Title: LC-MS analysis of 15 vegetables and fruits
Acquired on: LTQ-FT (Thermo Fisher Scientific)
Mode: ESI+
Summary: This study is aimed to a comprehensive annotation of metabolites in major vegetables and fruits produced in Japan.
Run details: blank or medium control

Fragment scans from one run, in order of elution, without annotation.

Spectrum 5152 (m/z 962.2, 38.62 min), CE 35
837.8 (65), 915.9 (67), 917.3 (65), 921.0 (43), 926.6 (45), 944.3 (100)

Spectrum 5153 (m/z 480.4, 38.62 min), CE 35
226.9 (43), 247.1 (52), 271.1 (43), 307.5 (44), 375.1 (52), 376.2 (65), 453.4 (53), 462.2 (60), 463.2 (49), 471.5 (100)

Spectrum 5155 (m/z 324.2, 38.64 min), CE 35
212.1 (4), 268.1 (100)

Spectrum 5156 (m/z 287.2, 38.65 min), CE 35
145.1 (9), 163.1 (20), 175.3 (8), 189.0 (8), 199.0 (10), 225.1 (11), 241.2 (11), 245.5 (22), 269.1 (100), 280.8 (11)

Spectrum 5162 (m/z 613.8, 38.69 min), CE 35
305.8 (35), 307.3 (100), 349.4 (29), 403.4 (25), 411.2 (20), 415.2 (21), 455.2 (39), 474.8 (23), 584.4 (29), 594.9 (29)

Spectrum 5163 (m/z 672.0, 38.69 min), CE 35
325.0 (20), 455.7 (28), 490.8 (38), 567.3 (30), 623.4 (100), 626.4 (49), 635.6 (26), 648.6 (21), 654.0 (38), 665.3 (23)

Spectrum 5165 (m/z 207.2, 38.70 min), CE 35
88.8 (16), 100.8 (3), 106.9 (3), 133.0 (62), 145.0 (37), 146.9 (3), 150.9 (100), 165.8 (5), 179.1 (5), 189.0 (14)

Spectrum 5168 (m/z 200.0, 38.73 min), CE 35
158.8 (100), 182.0 (6)

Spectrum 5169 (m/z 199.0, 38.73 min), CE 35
80.9 (31), 82.7 (56), 92.9 (29), 95.0 (23), 96.9 (44), 106.9 (30), 111.0 (47), 121.0 (24), 158.0 (100), 181.0 (43)

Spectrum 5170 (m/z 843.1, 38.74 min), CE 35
507.0 (26), 624.8 (32), 799.7 (18), 807.9 (18), 819.6 (57), 823.8 (40), 825.0 (69), 825.6 (100), 826.4 (74)

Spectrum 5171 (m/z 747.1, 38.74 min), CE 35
481.0 (33), 536.5 (38), 567.3 (50), 588.5 (30), 685.5 (92), 719.1 (83), 728.4 (41), 729.0 (100), 729.7 (56), 747.2 (59)

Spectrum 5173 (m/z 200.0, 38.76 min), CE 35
158.9 (100), 181.9 (6)

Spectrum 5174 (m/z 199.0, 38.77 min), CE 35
68.9 (53), 80.8 (37), 82.9 (75), 92.9 (56), 97.0 (49), 107.0 (40), 111.0 (52), 120.9 (45), 158.0 (100), 181.0 (43)

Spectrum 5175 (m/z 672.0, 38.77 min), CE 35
347.7 (19), 410.8 (14), 415.2 (64), 424.3 (25), 441.7 (20), 560.8 (24), 600.0 (67), 605.7 (58), 653.8 (100), 654.4 (33)

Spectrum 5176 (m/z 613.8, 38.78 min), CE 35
306.2 (89), 307.4 (99), 349.3 (71), 415.3 (95), 454.7 (70), 467.6 (50), 537.5 (62), 567.8 (100), 568.6 (60), 595.0 (60)

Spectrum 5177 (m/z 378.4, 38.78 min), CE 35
192.8 (4), 238.2 (4), 257.1 (8), 297.1 (23), 308.1 (4), 314.9 (10), 333.0 (100), 336.7 (8), 360.0 (6), 361.0 (18)

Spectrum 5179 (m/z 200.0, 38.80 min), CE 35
158.8 (100), 182.0 (3)

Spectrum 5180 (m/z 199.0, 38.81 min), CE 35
68.9 (46), 80.8 (65), 82.8 (80), 94.9 (47), 96.9 (87), 106.8 (69), 111.0 (53), 120.9 (47), 157.9 (100), 181.0 (43)

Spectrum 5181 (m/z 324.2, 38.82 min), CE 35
213.0 (3), 268.1 (38), 269.1 (100), 283.9 (3), 307.1 (6), 308.4 (4)

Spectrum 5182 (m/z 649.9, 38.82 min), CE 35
313.1 (18), 383.3 (48), 413.3 (32), 452.5 (38), 457.6 (40), 603.9 (34), 609.0 (22), 627.2 (100), 631.5 (94), 634.5 (24)

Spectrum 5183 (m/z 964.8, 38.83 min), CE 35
368.0 (30), 584.4 (100), 636.8 (26), 683.2 (20), 715.6 (25), 899.7 (53), 965.0 (57)

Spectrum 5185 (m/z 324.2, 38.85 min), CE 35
268.1 (31), 269.2 (100), 307.1 (2)

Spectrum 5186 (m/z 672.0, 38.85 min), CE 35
263.2 (58), 308.5 (49), 363.3 (47), 455.2 (41), 567.2 (60), 597.6 (35), 613.6 (29), 626.8 (40), 636.6 (42), 653.5 (100)

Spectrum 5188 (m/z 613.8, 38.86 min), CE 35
177.2 (15), 223.3 (15), 306.5 (52), 307.4 (100), 349.4 (33), 415.2 (18), 567.8 (20), 568.8 (28), 596.0 (27), 613.5 (20)

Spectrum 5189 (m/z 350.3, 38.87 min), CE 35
164.8 (18), 269.1 (14), 287.1 (62), 305.1 (86), 306.1 (15), 312.2 (16), 318.7 (19), 322.6 (21), 332.1 (53), 333.1 (100)

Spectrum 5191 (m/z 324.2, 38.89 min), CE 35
268.1 (29), 269.1 (100), 307.2 (5), 308.3 (2)

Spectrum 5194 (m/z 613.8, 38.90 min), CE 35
279.9 (25), 305.5 (27), 306.3 (30), 307.4 (100), 308.3 (80), 415.2 (81), 455.2 (45), 550.7 (43), 567.7 (61), 613.8 (39)

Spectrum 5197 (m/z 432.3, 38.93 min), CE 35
369.2 (3), 391.1 (2), 415.2 (100)

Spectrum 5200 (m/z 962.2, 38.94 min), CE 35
944.0 (100)

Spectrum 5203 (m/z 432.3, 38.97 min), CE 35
414.0 (5), 415.2 (100)

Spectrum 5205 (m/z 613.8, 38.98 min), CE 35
305.1 (49), 307.2 (100), 308.5 (43), 397.2 (43), 454.8 (67), 513.2 (60), 526.1 (50), 567.2 (59), 595.3 (47), 595.9 (97)

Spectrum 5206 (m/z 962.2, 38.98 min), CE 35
395.5 (84), 500.9 (23), 605.5 (19), 633.3 (15), 696.5 (63), 916.7 (43), 962.3 (100)

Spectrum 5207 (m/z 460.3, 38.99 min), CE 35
177.1 (3), 221.0 (3), 310.4 (3), 327.1 (5), 371.2 (3), 415.2 (100)

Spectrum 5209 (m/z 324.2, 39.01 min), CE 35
212.0 (3), 268.1 (100)

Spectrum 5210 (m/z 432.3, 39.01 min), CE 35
415.1 (100)

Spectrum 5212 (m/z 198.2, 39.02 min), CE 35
68.9 (53), 80.9 (46), 82.9 (89), 93.0 (42), 94.9 (52), 96.9 (100), 107.0 (59), 111.0 (35), 120.9 (49), 128.0 (36)

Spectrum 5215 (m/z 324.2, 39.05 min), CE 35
212.0 (3), 268.1 (100)

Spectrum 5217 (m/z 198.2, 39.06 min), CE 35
68.9 (55), 80.9 (53), 82.9 (99), 92.9 (51), 95.0 (64), 96.9 (100), 100.0 (47), 106.9 (75), 111.0 (47), 121.0 (52)

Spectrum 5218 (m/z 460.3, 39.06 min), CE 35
133.0 (3), 177.0 (5), 239.1 (3), 309.3 (2), 353.1 (3), 371.3 (2), 415.3 (100), 419.1 (3), 442.6 (4), 453.8 (3)

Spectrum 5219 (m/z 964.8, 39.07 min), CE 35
684.8 (42), 702.6 (100), 919.8 (20), 940.3 (45)

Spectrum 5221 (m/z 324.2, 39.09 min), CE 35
212.0 (3), 268.1 (100)

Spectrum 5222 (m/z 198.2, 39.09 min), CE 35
68.9 (35), 80.9 (52), 82.7 (100), 85.9 (36), 93.0 (40), 94.8 (55), 96.9 (94), 106.9 (54), 110.9 (43), 120.9 (50)

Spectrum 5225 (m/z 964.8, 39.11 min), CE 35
632.2 (27), 946.7 (66), 947.5 (100), 964.6 (90)

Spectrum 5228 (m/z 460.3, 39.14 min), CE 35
176.9 (3), 310.2 (7), 327.2 (7), 349.0 (2), 397.1 (3), 415.2 (100), 418.9 (4), 434.5 (3), 442.1 (6), 443.2 (3)

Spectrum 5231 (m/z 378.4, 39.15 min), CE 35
145.0 (6), 297.0 (14), 307.4 (4), 315.1 (9), 333.1 (100), 335.0 (6), 336.9 (9), 360.2 (8), 361.0 (19), 368.8 (6)

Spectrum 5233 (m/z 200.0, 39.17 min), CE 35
158.9 (100), 182.1 (6)

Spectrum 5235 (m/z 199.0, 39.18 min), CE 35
68.9 (41), 80.9 (45), 82.9 (73), 97.0 (62), 107.0 (35), 110.9 (95), 121.0 (44), 157.4 (45), 158.0 (100), 181.1 (40)

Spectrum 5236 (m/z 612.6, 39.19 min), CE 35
289.1 (28), 305.3 (71), 359.1 (26), 397.4 (51), 474.3 (24), 567.5 (61), 584.9 (80), 594.3 (56), 595.5 (48), 612.7 (100)

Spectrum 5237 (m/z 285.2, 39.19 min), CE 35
123.0 (47), 147.0 (47), 154.9 (43), 169.1 (41), 197.1 (72), 211.1 (25), 213.1 (20), 225.1 (52), 243.2 (100), 267.2 (95)

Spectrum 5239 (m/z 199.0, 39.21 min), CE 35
68.9 (36), 80.9 (45), 82.9 (79), 92.9 (42), 95.0 (45), 96.8 (75), 106.9 (40), 110.9 (71), 121.0 (44), 158.0 (100)

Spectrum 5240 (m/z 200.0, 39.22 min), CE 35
83.0 (3), 112.0 (2), 122.1 (3), 158.2 (5), 158.8 (100), 181.9 (5)

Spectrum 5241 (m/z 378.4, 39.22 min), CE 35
192.9 (8), 256.9 (5), 297.2 (7), 307.4 (4), 314.9 (20), 333.1 (100), 336.9 (15), 359.8 (9), 360.4 (7), 361.1 (22)

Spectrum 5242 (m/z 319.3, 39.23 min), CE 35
116.9 (36), 141.1 (18), 179.0 (100), 198.8 (19), 256.2 (12), 275.0 (12), 277.9 (16), 286.8 (11), 290.7 (26), 301.2 (45)

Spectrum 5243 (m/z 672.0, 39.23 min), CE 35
306.6 (48), 335.7 (100), 388.9 (52), 455.2 (44), 513.1 (40), 575.1 (75), 626.6 (39), 627.5 (38), 633.4 (61), 648.7 (78)

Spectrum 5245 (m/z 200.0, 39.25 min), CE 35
81.8 (2), 83.0 (2), 111.0 (2), 158.9 (100), 181.9 (6)

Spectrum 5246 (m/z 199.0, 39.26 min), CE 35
68.9 (47), 80.9 (41), 82.9 (68), 94.9 (51), 97.0 (61), 106.9 (50), 110.9 (93), 121.0 (36), 158.0 (100), 181.0 (58)

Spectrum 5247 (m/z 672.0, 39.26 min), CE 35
309.4 (46), 365.7 (47), 415.2 (83), 455.3 (100), 567.8 (48), 615.9 (67), 625.9 (58), 633.6 (35), 636.0 (32), 663.5 (45)

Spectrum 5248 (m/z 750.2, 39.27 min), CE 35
429.1 (13), 642.9 (25), 675.8 (50), 696.1 (100), 703.7 (54), 706.6 (14), 719.8 (45), 731.6 (33), 735.5 (37), 740.4 (46)

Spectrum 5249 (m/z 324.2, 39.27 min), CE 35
213.1 (2), 268.1 (25), 269.1 (100), 280.0 (2), 307.1 (6)

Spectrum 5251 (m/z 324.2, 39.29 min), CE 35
213.0 (3), 268.1 (35), 269.2 (100), 307.1 (7), 308.3 (3)

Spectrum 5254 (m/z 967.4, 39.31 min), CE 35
683.6 (16), 684.4 (40), 685.1 (14), 685.9 (22), 730.7 (5), 935.9 (86), 944.8 (11), 967.7 (100)

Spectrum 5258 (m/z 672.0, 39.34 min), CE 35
222.9 (100), 397.2 (57), 455.1 (90), 523.2 (79), 557.8 (62), 582.0 (55), 636.1 (90), 649.8 (53), 654.3 (96), 659.9 (75)

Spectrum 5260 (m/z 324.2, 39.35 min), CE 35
268.2 (29), 269.2 (100), 307.1 (3)

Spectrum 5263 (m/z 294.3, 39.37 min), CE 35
173.1 (4), 231.0 (5), 249.0 (100), 252.9 (6), 254.0 (2), 276.0 (7)

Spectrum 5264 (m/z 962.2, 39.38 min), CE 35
501.3 (100), 806.8 (16), 944.6 (43)

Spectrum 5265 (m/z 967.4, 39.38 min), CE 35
706.2 (14), 920.6 (100), 949.5 (21), 950.3 (13), 954.4 (75), 967.1 (39)

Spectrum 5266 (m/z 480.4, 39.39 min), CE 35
257.0 (32), 376.1 (22), 420.6 (32), 435.3 (96), 437.5 (40), 438.8 (39), 445.8 (38), 459.8 (59), 462.4 (57), 463.3 (100)

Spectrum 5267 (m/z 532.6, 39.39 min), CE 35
221.2 (22), 282.4 (100), 283.4 (45), 388.5 (43), 441.1 (18), 453.4 (20), 460.7 (26), 486.2 (30), 487.1 (24), 514.7 (26)

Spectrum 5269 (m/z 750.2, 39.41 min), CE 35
465.4 (23), 596.8 (29), 618.8 (52), 691.2 (39), 710.0 (31), 723.5 (21), 732.6 (25), 735.0 (95), 738.4 (22), 750.1 (100)

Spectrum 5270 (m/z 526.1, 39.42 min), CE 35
199.1 (53), 278.9 (61), 316.2 (55), 327.1 (100), 343.3 (80), 368.3 (58), 385.3 (58), 481.0 (79), 509.2 (93), 516.0 (50)

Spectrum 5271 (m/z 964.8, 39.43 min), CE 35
571.4 (27), 681.5 (23), 725.7 (48), 826.4 (54), 879.9 (50), 884.9 (17), 964.7 (100)

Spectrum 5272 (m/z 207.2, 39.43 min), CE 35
88.9 (18), 100.9 (3), 133.0 (48), 145.0 (29), 151.0 (100), 161.0 (4), 162.9 (4), 166.0 (6), 178.9 (4), 189.1 (11)

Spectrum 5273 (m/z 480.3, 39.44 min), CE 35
386.1 (37), 399.0 (51), 405.0 (51), 438.8 (56), 444.3 (100), 448.0 (45), 457.1 (55), 461.7 (89), 463.3 (89), 464.4 (58)

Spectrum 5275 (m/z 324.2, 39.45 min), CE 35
212.0 (3), 268.1 (100)

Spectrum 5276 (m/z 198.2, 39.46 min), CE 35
68.8 (51), 80.9 (49), 82.9 (100), 92.9 (41), 95.0 (43), 96.9 (85), 107.0 (40), 110.9 (46), 114.0 (38), 121.0 (53)

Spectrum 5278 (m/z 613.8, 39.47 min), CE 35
305.3 (23), 306.7 (100), 307.4 (90), 309.0 (33), 351.1 (21), 552.6 (23), 567.2 (27), 595.2 (79), 596.0 (27), 596.8 (24)

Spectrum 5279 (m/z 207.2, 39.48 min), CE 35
88.9 (17), 101.0 (4), 118.8 (3), 132.9 (66), 144.9 (36), 147.0 (5), 151.0 (100), 165.9 (3), 178.9 (5), 189.1 (13)

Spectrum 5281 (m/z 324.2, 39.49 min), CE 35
212.1 (3), 268.1 (100)

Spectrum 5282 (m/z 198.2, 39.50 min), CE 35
68.9 (53), 80.9 (51), 82.9 (100), 92.9 (54), 94.9 (60), 96.9 (92), 99.8 (35), 107.0 (52), 110.9 (31), 121.0 (56)

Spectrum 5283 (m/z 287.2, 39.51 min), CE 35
149.1 (7), 158.9 (12), 163.1 (10), 191.2 (11), 199.2 (15), 212.9 (15), 225.1 (15), 246.0 (20), 259.2 (11), 269.2 (100)

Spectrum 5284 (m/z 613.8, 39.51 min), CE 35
221.0 (38), 306.6 (34), 307.4 (46), 415.5 (62), 455.0 (100), 534.2 (32), 578.7 (37), 591.7 (49), 595.3 (38), 596.3 (54)

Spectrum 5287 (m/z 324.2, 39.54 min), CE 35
212.1 (3), 268.1 (100)

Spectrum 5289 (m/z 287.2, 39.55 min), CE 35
160.7 (10), 163.1 (17), 177.0 (13), 187.1 (10), 190.9 (8), 199.0 (20), 224.8 (12), 241.2 (10), 245.3 (10), 269.2 (100)

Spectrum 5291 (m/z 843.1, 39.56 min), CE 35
453.3 (18), 489.4 (14), 562.5 (10), 717.8 (63), 796.8 (100), 808.7 (39)

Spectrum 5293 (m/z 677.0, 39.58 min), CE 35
324.1 (7), 396.5 (9), 550.9 (6), 566.7 (18), 632.9 (6), 638.8 (9), 644.4 (44), 654.6 (18), 658.8 (100), 659.5 (20)

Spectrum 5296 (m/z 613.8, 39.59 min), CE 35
175.0 (16), 306.1 (43), 307.5 (100), 399.4 (21), 425.3 (16), 473.1 (20), 477.1 (19), 567.4 (31), 577.6 (19), 613.6 (36)

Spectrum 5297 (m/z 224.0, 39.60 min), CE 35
165.1 (3), 168.0 (3), 182.8 (100), 196.0 (3), 200.7 (3), 206.3 (8), 207.0 (13), 208.0 (9)

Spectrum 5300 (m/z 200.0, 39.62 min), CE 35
97.0 (2), 108.0 (2), 122.0 (2), 158.8 (100), 181.9 (4)

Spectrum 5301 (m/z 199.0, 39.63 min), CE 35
80.8 (60), 82.9 (88), 93.0 (49), 94.9 (40), 96.9 (85), 106.9 (58), 110.9 (91), 121.0 (60), 157.9 (100), 181.1 (57)

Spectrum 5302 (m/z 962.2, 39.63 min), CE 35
882.8 (12), 897.7 (100), 944.6 (32)

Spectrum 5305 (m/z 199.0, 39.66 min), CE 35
68.9 (71), 80.8 (80), 82.9 (96), 92.9 (49), 94.9 (64), 96.9 (100), 106.9 (57), 111.0 (99), 157.8 (98), 181.1 (81)

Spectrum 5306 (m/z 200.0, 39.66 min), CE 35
83.9 (2), 158.9 (100), 181.8 (5)

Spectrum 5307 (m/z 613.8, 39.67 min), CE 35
265.2 (18), 279.1 (18), 306.3 (15), 307.5 (100), 333.6 (14), 371.3 (14), 381.2 (15), 455.1 (22), 595.4 (16), 596.1 (22)

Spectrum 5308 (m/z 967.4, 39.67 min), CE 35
768.7 (66), 860.0 (60), 914.7 (63), 948.7 (13), 950.1 (100)

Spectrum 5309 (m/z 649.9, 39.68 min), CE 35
313.4 (28), 366.5 (31), 392.9 (48), 427.3 (70), 477.8 (30), 559.8 (26), 569.0 (52), 596.1 (47), 599.2 (100), 631.8 (73)

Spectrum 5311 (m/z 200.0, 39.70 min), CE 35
158.8 (100), 176.6 (2), 182.1 (3)

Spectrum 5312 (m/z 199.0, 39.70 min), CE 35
68.9 (68), 80.9 (49), 82.9 (95), 94.9 (53), 97.0 (100), 99.9 (53), 111.0 (82), 120.9 (68), 157.9 (85), 163.0 (46)

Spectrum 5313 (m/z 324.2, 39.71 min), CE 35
268.1 (24), 269.2 (100), 307.0 (7), 308.3 (2)

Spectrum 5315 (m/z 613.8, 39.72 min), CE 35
306.3 (66), 307.4 (100), 524.4 (37), 531.9 (37), 567.7 (50), 582.9 (47), 590.9 (49), 595.5 (41), 596.3 (50), 613.5 (40)

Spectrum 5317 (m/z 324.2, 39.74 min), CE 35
212.0 (2), 268.1 (32), 269.2 (100), 297.2 (3), 306.7 (4)
